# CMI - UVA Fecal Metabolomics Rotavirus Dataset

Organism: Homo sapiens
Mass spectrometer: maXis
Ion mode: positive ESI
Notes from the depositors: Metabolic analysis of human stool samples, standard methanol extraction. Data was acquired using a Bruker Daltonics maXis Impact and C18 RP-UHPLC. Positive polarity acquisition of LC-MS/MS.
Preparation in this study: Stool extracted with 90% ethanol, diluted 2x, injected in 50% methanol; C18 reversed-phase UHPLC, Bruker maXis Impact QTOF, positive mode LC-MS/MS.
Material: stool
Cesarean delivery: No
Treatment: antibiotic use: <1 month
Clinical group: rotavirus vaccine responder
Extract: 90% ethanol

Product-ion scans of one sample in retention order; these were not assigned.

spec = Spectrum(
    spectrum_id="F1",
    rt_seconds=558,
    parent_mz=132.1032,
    peak_list=[(86.0951, 1000), (87.0938, 56), (88.0048, 82), (89.0012, 115), (92.8975, 47), (97.0100, 67), (101.0100, 51), (106.0172, 72), (112.0170, 48), (115.9635, 207), (118.0202, 75), (121.9703, 70), (123.9647, 64), (132.1022, 353)]
)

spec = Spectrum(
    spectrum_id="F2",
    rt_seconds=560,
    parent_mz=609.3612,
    peak_list=[(96.0934, 35), (135.1134, 36), (146.9356, 33), (161.0806, 33), (189.1673, 33), (198.0497, 33), (205.0847, 34), (209.2001, 33), (265.2543, 51), (268.3040, 41), (311.2910, 45), (339.2881, 35), (593.3392, 33), (609.3642, 1000)]
)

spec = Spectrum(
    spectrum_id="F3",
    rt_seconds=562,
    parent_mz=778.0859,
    peak_list=[(87.1006, 80), (112.0811, 80), (119.0850, 94), (175.1483, 100), (226.9159, 111), (228.9093, 105), (243.1535, 97), (245.9411, 141), (317.9322, 92), (429.9545, 109), (449.9594, 161), (561.9760, 325), (693.9926, 1000), (736.0340, 283)]
)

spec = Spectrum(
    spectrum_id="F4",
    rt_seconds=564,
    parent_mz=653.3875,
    peak_list=[(95.0867, 125), (107.0857, 57), (265.2620, 77), (266.2507, 73), (266.3018, 53), (284.2950, 81), (299.0618, 64), (302.3080, 55), (311.2946, 66), (337.1015, 54), (368.3889, 65), (632.6319, 103), (634.6446, 85), (653.3889, 1000)]
)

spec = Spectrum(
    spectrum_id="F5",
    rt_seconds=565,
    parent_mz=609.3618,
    peak_list=[(81.0707, 31), (111.1167, 29), (155.0354, 30), (223.0649, 26), (233.1747, 28), (266.2659, 29), (271.1172, 29), (297.2842, 44), (312.2984, 42), (355.0704, 32), (593.3299, 29), (607.3333, 29), (607.5350, 36), (609.3635, 1000)]
)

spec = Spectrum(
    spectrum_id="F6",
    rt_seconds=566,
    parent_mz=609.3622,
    peak_list=[(80.9469, 63), (83.0851, 58), (99.0485, 44), (196.1129, 47), (214.1150, 59), (221.2327, 48), (231.1670, 43), (265.2544, 48), (266.2790, 84), (310.3109, 83), (311.2950, 68), (327.1798, 48), (372.7224, 57), (609.3620, 1000)]
)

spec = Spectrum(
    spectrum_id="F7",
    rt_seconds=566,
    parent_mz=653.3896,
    peak_list=[(97.1008, 80), (153.0054, 63), (227.0858, 65), (265.2507, 73), (282.2855, 61), (302.3089, 80), (337.1073, 86), (403.1863, 62), (632.6281, 59), (633.6442, 61), (634.6478, 115), (635.6565, 64), (651.5620, 62), (653.3837, 1000)]
)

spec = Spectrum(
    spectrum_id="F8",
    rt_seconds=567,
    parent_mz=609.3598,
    peak_list=[(97.1012, 53), (117.0840, 53), (126.0940, 31), (129.0932, 35), (135.1150, 36), (219.1004, 35), (227.2061, 33), (267.0046, 35), (280.2724, 32), (407.3755, 35), (498.2504, 32), (527.4686, 33), (575.5040, 36), (609.3630, 1000)]
)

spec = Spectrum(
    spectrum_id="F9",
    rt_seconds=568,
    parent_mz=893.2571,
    peak_list=[(149.0436, 342), (167.0572, 377), (225.0443, 458), (239.0990, 270), (267.0045, 259), (268.9796, 238), (285.0132, 840), (299.0639, 708), (355.0699, 1000), (356.0657, 248), (359.0298, 398), (371.1004, 501), (445.1242, 370), (679.4524, 250)]
)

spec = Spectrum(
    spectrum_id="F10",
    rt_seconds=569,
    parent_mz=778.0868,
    peak_list=[(153.0023, 176), (175.9852, 84), (226.9151, 94), (233.1729, 84), (285.0226, 98), (317.9441, 120), (512.9034, 120), (561.9729, 133), (606.5224, 109), (693.9888, 1000), (694.9913, 345), (725.4833, 155), (736.0402, 132), (778.0875, 113)]
)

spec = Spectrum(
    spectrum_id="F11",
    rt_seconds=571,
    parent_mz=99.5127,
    peak_list=[(88.0048, 459), (89.0051, 66), (97.0094, 1000), (98.0072, 89)]
)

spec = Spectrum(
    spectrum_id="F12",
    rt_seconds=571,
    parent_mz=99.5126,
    peak_list=[(87.0039, 145), (88.0052, 92), (97.0103, 1000), (98.0074, 418)]
)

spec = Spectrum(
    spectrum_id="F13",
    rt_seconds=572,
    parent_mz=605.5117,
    peak_list=[(97.0672, 81), (101.0955, 115), (108.0887, 161), (121.1000, 106), (169.0484, 108), (177.1137, 113), (195.9965, 90), (214.9881, 113), (265.2585, 127), (266.2816, 110), (467.8100, 104), (602.5042, 147), (603.3957, 177), (605.5089, 1000)]
)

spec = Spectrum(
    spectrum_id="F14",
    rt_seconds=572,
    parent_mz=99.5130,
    peak_list=[(79.0008, 69), (88.9987, 117), (96.8630, 125), (97.0102, 1000), (98.0061, 115)]
)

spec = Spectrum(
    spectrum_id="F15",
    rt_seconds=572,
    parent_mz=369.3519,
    peak_list=[(91.0592, 331), (95.0860, 334), (97.1036, 257), (99.0440, 210), (121.1020, 250), (135.1169, 184), (147.1180, 474), (151.1136, 188), (177.1640, 254), (253.1469, 217), (285.0030, 217), (286.0101, 320), (355.0822, 287), (369.3557, 1000)]
)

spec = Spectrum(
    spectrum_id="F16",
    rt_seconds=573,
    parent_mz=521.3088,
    peak_list=[(86.0960, 38), (133.1035, 37), (149.0440, 59), (167.0556, 36), (184.0798, 40), (223.0668, 122), (225.0470, 41), (271.1149, 52), (281.0495, 91), (299.0652, 163), (300.0680, 115), (344.9798, 44), (518.3913, 51), (521.3106, 1000)]
)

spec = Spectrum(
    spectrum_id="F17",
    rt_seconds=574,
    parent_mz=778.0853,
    peak_list=[(107.0761, 49), (223.0665, 71), (227.9322, 54), (243.9431, 65), (246.9232, 93), (289.2919, 50), (429.9518, 57), (561.9659, 135), (693.9935, 1000), (695.0199, 74), (725.8333, 175), (726.1752, 54), (736.0516, 349), (737.0480, 96)]
)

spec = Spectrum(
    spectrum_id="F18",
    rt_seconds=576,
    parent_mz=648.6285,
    peak_list=[(109.1011, 61), (155.0350, 42), (181.0887, 48), (264.2699, 1000), (265.2728, 165), (282.2788, 117), (283.2819, 47), (600.5999, 46), (612.6014, 48), (630.6207, 389), (631.6117, 150), (632.6252, 59), (633.6439, 50), (634.6653, 48)]
)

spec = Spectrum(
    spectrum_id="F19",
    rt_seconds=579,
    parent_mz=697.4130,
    peak_list=[(123.0829, 64), (131.0672, 45), (157.1228, 48), (168.0777, 43), (215.0894, 43), (245.8853, 43), (247.0103, 63), (258.1082, 52), (269.8009, 50), (295.1500, 45), (302.7340, 42), (375.1696, 48), (438.2873, 41), (697.4115, 1000)]
)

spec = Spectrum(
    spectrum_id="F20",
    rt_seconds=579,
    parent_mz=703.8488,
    peak_list=[(87.0441, 344), (99.0820, 483), (101.0947, 196), (108.0860, 684), (114.9485, 120), (115.0750, 328), (117.0922, 1000), (118.0969, 109), (135.1033, 116), (137.1090, 294), (175.1369, 783), (176.1358, 157), (233.1756, 220), (349.2565, 127)]
)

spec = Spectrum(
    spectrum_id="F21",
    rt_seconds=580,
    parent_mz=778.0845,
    peak_list=[(117.0901, 98), (208.9277, 81), (225.9366, 99), (228.9142, 90), (245.9408, 95), (246.9229, 127), (449.9559, 129), (537.3271, 89), (561.9692, 158), (693.9921, 1000), (725.5007, 171), (736.0564, 85), (737.0311, 82), (775.5872, 120)]
)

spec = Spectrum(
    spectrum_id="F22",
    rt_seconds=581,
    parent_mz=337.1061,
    peak_list=[(77.0408, 81), (91.0574, 63), (97.0616, 63), (113.0600, 61), (119.0861, 59), (125.0244, 61), (125.1167, 66), (204.8348, 66), (208.0575, 61), (212.1991, 66), (254.1512, 110), (335.1866, 110), (335.2225, 93), (337.1028, 1000)]
)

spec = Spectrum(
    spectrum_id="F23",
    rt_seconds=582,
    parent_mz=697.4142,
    peak_list=[(139.0393, 51), (155.0632, 41), (157.1002, 40), (175.1239, 55), (179.0087, 48), (223.0707, 44), (228.9958, 45), (249.0456, 40), (305.9333, 41), (383.2838, 49), (384.7456, 40), (401.1404, 44), (525.3158, 41), (697.4137, 1000)]
)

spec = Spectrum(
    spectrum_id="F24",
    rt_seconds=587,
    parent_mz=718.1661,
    peak_list=[(81.0287, 394), (87.0450, 458), (117.0891, 704), (157.1243, 458), (186.1237, 676), (273.1910, 417), (389.2467, 394), (409.2620, 639), (438.7892, 407), (447.2917, 1000), (496.3284, 495), (525.3543, 639), (525.8666, 440), (553.8737, 477)]
)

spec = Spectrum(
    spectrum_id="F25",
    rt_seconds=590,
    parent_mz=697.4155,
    peak_list=[(86.0957, 36), (126.0278, 27), (127.0379, 34), (132.1011, 81), (163.0772, 31), (205.1066, 35), (325.0004, 33), (339.1897, 31), (361.1764, 26), (371.1062, 37), (384.3354, 26), (502.5122, 26), (554.2597, 26), (697.4124, 1000)]
)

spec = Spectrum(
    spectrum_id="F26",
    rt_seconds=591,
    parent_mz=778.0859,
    peak_list=[(225.0091, 131), (225.9300, 117), (243.9446, 74), (244.9424, 79), (245.9349, 101), (327.2400, 79), (449.9584, 91), (480.0230, 101), (541.9727, 89), (569.0911, 77), (693.8873, 98), (693.9953, 1000), (695.0085, 209), (736.0330, 212)]
)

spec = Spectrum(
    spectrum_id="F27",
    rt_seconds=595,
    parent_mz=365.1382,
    peak_list=[(95.0872, 409), (97.1005, 345), (109.0984, 300), (119.9799, 500), (123.0417, 400), (153.0544, 291), (195.0710, 245), (224.0541, 254), (291.1600, 300), (318.1809, 264), (330.2715, 318), (350.2745, 282), (363.1677, 1000), (363.2652, 336)]
)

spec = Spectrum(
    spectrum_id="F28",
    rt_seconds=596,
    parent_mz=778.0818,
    peak_list=[(117.0898, 87), (164.9586, 88), (175.9898, 104), (225.9274, 88), (226.9155, 98), (248.1628, 78), (297.9338, 203), (311.1639, 81), (409.9623, 116), (449.9787, 96), (693.9909, 1000), (695.0012, 132), (726.4993, 108), (736.0428, 281)]
)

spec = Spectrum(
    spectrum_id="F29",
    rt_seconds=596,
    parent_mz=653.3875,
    peak_list=[(105.0697, 35), (149.1342, 39), (152.9974, 51), (227.0391, 54), (227.0954, 46), (262.2655, 38), (264.2672, 55), (265.2810, 38), (302.2984, 51), (337.1021, 69), (369.3571, 41), (486.2544, 45), (632.6260, 62), (653.3870, 1000)]
)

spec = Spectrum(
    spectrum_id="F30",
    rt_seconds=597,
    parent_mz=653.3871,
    peak_list=[(155.0295, 34), (191.0064, 28), (225.0381, 34), (253.2692, 27), (264.2686, 135), (266.2879, 56), (283.2926, 30), (337.1163, 28), (338.1157, 32), (436.4672, 28), (598.4168, 29), (607.3842, 31), (632.6284, 86), (653.3910, 1000)]
)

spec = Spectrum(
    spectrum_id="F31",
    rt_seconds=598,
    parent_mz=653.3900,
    peak_list=[(81.0315, 55), (117.0900, 62), (191.0384, 38), (228.1763, 45), (264.2697, 109), (295.1512, 36), (337.1003, 60), (350.3598, 51), (449.8047, 39), (486.2725, 34), (581.2905, 33), (607.3766, 36), (632.6259, 38), (653.3874, 1000)]
)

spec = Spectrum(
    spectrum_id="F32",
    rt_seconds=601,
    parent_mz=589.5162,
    peak_list=[(82.9478, 44), (87.0563, 44), (93.0679, 45), (162.9970, 41), (186.1291, 47), (197.1348, 46), (293.2895, 47), (306.2474, 91), (311.2952, 79), (333.2761, 61), (361.2729, 47), (587.3617, 46), (587.5035, 272), (589.5209, 1000)]
)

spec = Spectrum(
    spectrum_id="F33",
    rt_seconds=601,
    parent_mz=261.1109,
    peak_list=[(101.0971, 170), (116.9724, 153), (175.0078, 119), (190.9744, 110), (192.8730, 165), (202.8589, 203), (210.8831, 127), (216.1217, 195), (239.9987, 127), (240.8931, 110), (243.8807, 144), (244.9120, 119), (259.1990, 220), (261.1139, 1000)]
)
